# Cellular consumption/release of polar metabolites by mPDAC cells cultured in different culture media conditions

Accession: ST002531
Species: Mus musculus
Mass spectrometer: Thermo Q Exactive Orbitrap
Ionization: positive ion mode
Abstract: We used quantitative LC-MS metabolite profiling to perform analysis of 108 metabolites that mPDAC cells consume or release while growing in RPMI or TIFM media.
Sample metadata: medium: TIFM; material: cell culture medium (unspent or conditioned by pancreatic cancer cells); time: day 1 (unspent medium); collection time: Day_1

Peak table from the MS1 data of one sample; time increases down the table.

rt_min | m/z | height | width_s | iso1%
10.38 | 168.776 | 3.7e5 | 14 | -
10.38 | 586.867 | 3.3e5 | 5 | -
10.38 | 74.060 | 3.2e5 | 22 | -
10.38 | 115.618 | 3.1e5 | 14 | -
10.38 | 129.066 | 3.1e5 | 11 | -
10.38 | 128.709 | 2.9e5 | 16 | -
10.38 | 119.963 | 2.6e5 | 18 | -
10.38 | 107.608 | 2.6e5 | 15 | -
10.38 | 154.045 | 2.6e5 | 8 | -
10.39 | 865.301 | 5.2e5 | 13 | -
10.39 | 216.327 | 4.7e5 | 14 | -
10.39 | 395.814 | 4.2e5 | 7 | -
10.39 | 256.781 | 3.5e5 | 16 | -
10.39 | 98.837 | 3.3e5 | 16 | -
10.39 | 152.945 | 3.0e5 | 8 | -
10.39 | 94.785 | 3.0e5 | 14 | -
10.39 | 437.020 | 2.9e5 | 16 | -
10.39 | 133.820 | 2.8e5 | 11 | -
10.39 | 96.145 | 2.8e5 | 15 | -
10.39 | 98.002 | 2.7e5 | 19 | -
10.39 | 79.115 | 2.7e5 | 15 | -
10.39 | 109.254 | 2.6e5 | 9 | -
10.39 | 85.218 | 2.4e5 | 15 | -
10.39 | 74.540 | 2.3e5 | 18 | -
10.39 | 75.486 | 2.2e5 | 16 | -
10.39 | 93.455 | 2.1e5 | 13 | -
10.39 | 74.232 | 2.1e5 | 15 | -
10.41 | 637.966 | 8.4e5 | 14 | -
10.41 | 166.027 | 7.4e5 | 7 | -
10.41 | 340.029 | 5.8e5 | 21 | -
10.41 | 350.415 | 4.6e5 | 13 | -
10.41 | 159.550 | 4.5e5 | 14 | -
10.41 | 287.220 | 4.4e5 | 12 | -
10.41 | 162.562 | 4.3e5 | 12 | -
10.41 | 469.810 | 4.0e5 | 15 | -
10.41 | 192.273 | 3.9e5 | 13 | -
10.41 | 136.105 | 3.8e5 | 14 | -
10.41 | 184.731 | 3.8e5 | 15 | -
10.41 | 165.625 | 3.5e5 | 13 | -
10.41 | 119.328 | 3.5e5 | 15 | -
10.41 | 284.033 | 3.4e5 | 12 | -
10.41 | 158.612 | 3.4e5 | 15 | -
10.41 | 146.713 | 3.4e5 | 16 | -
10.41 | 125.920 | 3.4e5 | 15 | -
10.41 | 117.452 | 3.4e5 | 11 | -
10.41 | 74.853 | 3.0e5 | 11 | -
10.41 | 264.963 | 2.9e5 | 16 | -
10.41 | 85.239 | 2.8e5 | 8 | -
10.41 | 121.901 | 2.8e5 | 14 | -
10.41 | 109.809 | 2.8e5 | 16 | -
10.41 | 81.562 | 2.6e5 | 12 | -
10.41 | 71.804 | 2.4e5 | 14 | -
10.41 | 130.864 | 2.4e5 | 11 | -
10.41 | 74.244 | 2.3e5 | 12 | -
10.41 | 103.912 | 2.2e5 | 7 | -
10.43 | 106.069 | 9.7e5 | 11 | -
10.43 | 349.129 | 7.5e5 | 7 | -
10.43 | 301.128 | 6.8e5 | 7 | -
10.43 | 365.190 | 5.5e5 | 11 | -
10.43 | 294.446 | 4.9e5 | 13 | -
10.43 | 586.855 | 4.9e5 | 9 | -
10.43 | 271.361 | 4.4e5 | 7 | -
10.43 | 384.581 | 3.9e5 | 11 | -
10.43 | 99.431 | 3.7e5 | 14 | -
10.43 | 92.483 | 3.5e5 | 15 | -
10.43 | 144.157 | 3.4e5 | 16 | -
10.43 | 113.241 | 3.4e5 | 14 | -
10.43 | 221.041 | 3.3e5 | 15 | -
10.43 | 301.948 | 3.2e5 | 12 | -
10.43 | 101.035 | 2.9e5 | 13 | -
10.43 | 143.322 | 2.7e5 | 11 | -
10.43 | 72.399 | 2.4e5 | 16 | -
10.43 | 75.805 | 2.3e5 | 7 | -
10.43 | 71.073 | 2.2e5 | 12 | -
10.43 | 89.217 | 2.2e5 | 9 | -
10.45 | 359.149 | 9.9e5 | 9 | -
10.45 | 176.110 | 7.4e5 | 6 | -
10.45 | 353.109 | 6.7e5 | 11 | -
10.45 | 86.097 | 5.9e5 | 14 | -
10.45 | 263.050 | 5.5e5 | 12 | -
10.45 | 523.466 | 5.2e5 | 16 | -
10.45 | 188.445 | 5.1e5 | 7 | -
10.45 | 250.888 | 4.3e5 | 13 | -
10.45 | 245.197 | 4.1e5 | 11 | -
10.45 | 341.051 | 3.7e5 | 11 | -
10.45 | 411.562 | 3.6e5 | 11 | -
10.45 | 312.402 | 3.5e5 | 11 | -
10.45 | 116.071 | 3.3e5 | 18 | -
10.45 | 85.261 | 2.8e5 | 6 | -
10.45 | 97.534 | 2.7e5 | 12 | -
10.45 | 90.043 | 2.7e5 | 15 | -
10.45 | 227.562 | 2.7e5 | 15 | -
10.45 | 79.029 | 2.5e5 | 42 | -
10.45 | 90.458 | 2.5e5 | 11 | -
10.45 | 74.227 | 2.3e5 | 20 | -
10.45 | 88.810 | 2.2e5 | 15 | -
10.47 | 424.005 | 9.9e5 | 9 | -
10.47 | 149.058 | 9.4e5 | 12 | -
10.47 | 351.199 | 6.7e5 | 11 | -
10.47 | 154.075 | 5.4e5 | 11 | -
